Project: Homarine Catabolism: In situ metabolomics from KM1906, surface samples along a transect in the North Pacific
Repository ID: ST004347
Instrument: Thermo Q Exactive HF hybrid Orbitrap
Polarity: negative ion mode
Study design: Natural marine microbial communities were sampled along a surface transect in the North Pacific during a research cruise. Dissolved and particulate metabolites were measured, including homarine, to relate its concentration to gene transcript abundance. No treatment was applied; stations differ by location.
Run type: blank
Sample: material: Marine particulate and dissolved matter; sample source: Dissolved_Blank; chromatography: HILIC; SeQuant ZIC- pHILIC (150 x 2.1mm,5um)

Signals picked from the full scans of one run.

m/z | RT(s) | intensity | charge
144.975 | 265 | 8.1e4 | -
206.046 | 265 | 6.9e4 | -
78.966 | 266 | 1.1e5 | -
164.001 | 266 | 1.1e5 | -
238.128 | 267 | 6.8e4 | -
134.972 | 268 | 9.9e4 | -
156.954 | 268 | 5.7e4 | -
310.902 | 269 | 3.1e5 | -
161.035 | 269 | 9.9e4 | -
156.943 | 269 | 7.4e4 | -
234.921 | 269 | 5.0e4 | -
261.096 | 270 | 1.0e5 | -
85.028 | 271 | 2.8e5 | -
131.070 | 271 | 1.6e5 | -
113.060 | 271 | 7.9e4 | -
162.959 | 271 | 7.4e4 | -
206.163 | 271 | 7.4e4 | -
332.884 | 271 | 6.6e4 | -
176.929 | 271 | 6.3e4 | -
65.998 | 272 | 1.4e5 | -
74.024 | 272 | 4.7e4 | -
123.917 | 272 | 3.9e4 | -
146.097 | 273 | 8.0e4 | -
233.924 | 273 | 6.3e4 | -
101.023 | 273 | 9.6e4 | -
122.966 | 273 | 7.3e4 | -
115.003 | 273 | 6.4e4 | -
110.035 | 274 | 9.4e4 | -
83.035 | 275 | 3.0e5 | -
227.997 | 275 | 2.5e5 | -
144.045 | 275 | 1.0e5 | -
215.082 | 275 | 4.8e4 | -
134.035 | 276 | 1.3e5 | -
168.049 | 276 | 7.4e4 | -
63.961 | 276 | 5.3e4 | -
123.986 | 276 | 4.2e4 | -
145.051 | 277 | 2.4e5 | -
92.024 | 277 | 2.4e5 | -
65.013 | 277 | 2.1e5 | -
82.029 | 277 | 2.0e5 | -
136.051 | 277 | 1.8e5 | -
133.051 | 277 | 1.7e5 | -
148.051 | 277 | 1.6e5 | -
131.035 | 277 | 1.5e5 | -
121.051 | 277 | 1.3e5 | -
105.045 | 277 | 1.3e5 | -
111.055 | 277 | 1.2e5 | -
171.067 | 277 | 1.1e5 | -
138.066 | 277 | 1.1e5 | -
124.051 | 277 | 1.1e5 | -
99.019 | 277 | 1.0e5 | -
212.240 | 277 | 9.8e4 | -
157.051 | 277 | 9.5e4 | -
311.902 | 277 | 9.0e4 | -
109.941 | 277 | 9.0e4 | -
189.077 | 277 | 8.6e4 | -
283.630 | 278 | 6.7e4 | -
81.045 | 279 | 1.0e5 | -
149.094 | 280 | 1.4e5 | -
261.150 | 280 | 6.4e4 | -
156.954 | 280 | 5.5e4 | -
169.098 | 281 | 8.0e4 | -
112.998 | 281 | 5.1e4 | -
313.931 | 283 | 2.7e5 | -
257.936 | 283 | 8.8e4 | -
206.163 | 285 | 8.1e4 | -
157.086 | 286 | 7.2e4 | -
249.970 | 286 | 8.0e4 | -
135.035 | 286 | 7.4e4 | -
316.922 | 287 | 9.3e4 | -
126.904 | 288 | 1.9e5 | -
111.019 | 289 | 1.1e5 | -
61.036 | 289 | 9.4e4 | -
231.943 | 290 | 2.2e5 | -
132.056 | 291 | 3.4e5 | -
212.235 | 291 | 3.1e5 | -
61.962 | 291 | 2.4e5 | -
93.019 | 291 | 1.5e5 | -
212.132 | 292 | 1.7e5 | -
61.861 | 293 | 1.9e5 | -
273.076 | 294 | 2.8e5 | -
417.905 | 295 | 1.8e5 | -
473.283 | 295 | 1.5e5 | -
117.018 | 295 | 1.1e5 | -
249.893 | 296 | 1.6e5 | -
161.913 | 299 | 2.3e5 | -
124.983 | 301 | 3.4e5 | -
143.107 | 301 | 2.7e5 | -
227.067 | 301 | 2.1e5 | -
316.921 | 301 | 1.0e5 | -
209.949 | 302 | 2.2e5 | -
339.928 | 303 | 1.4e5 | -
123.986 | 304 | 9.5e4 | -
336.327 | 306 | 1.8e5 | -
293.176 | 307 | 1.3e5 | -
61.998 | 308 | 2.0e5 | -
316.921 | 310 | 1.0e5 | -
124.007 | 310 | 6.3e4 | -
88.003 | 310 | 9.1e4 | -
146.097 | 311 | 9.1e4 | -
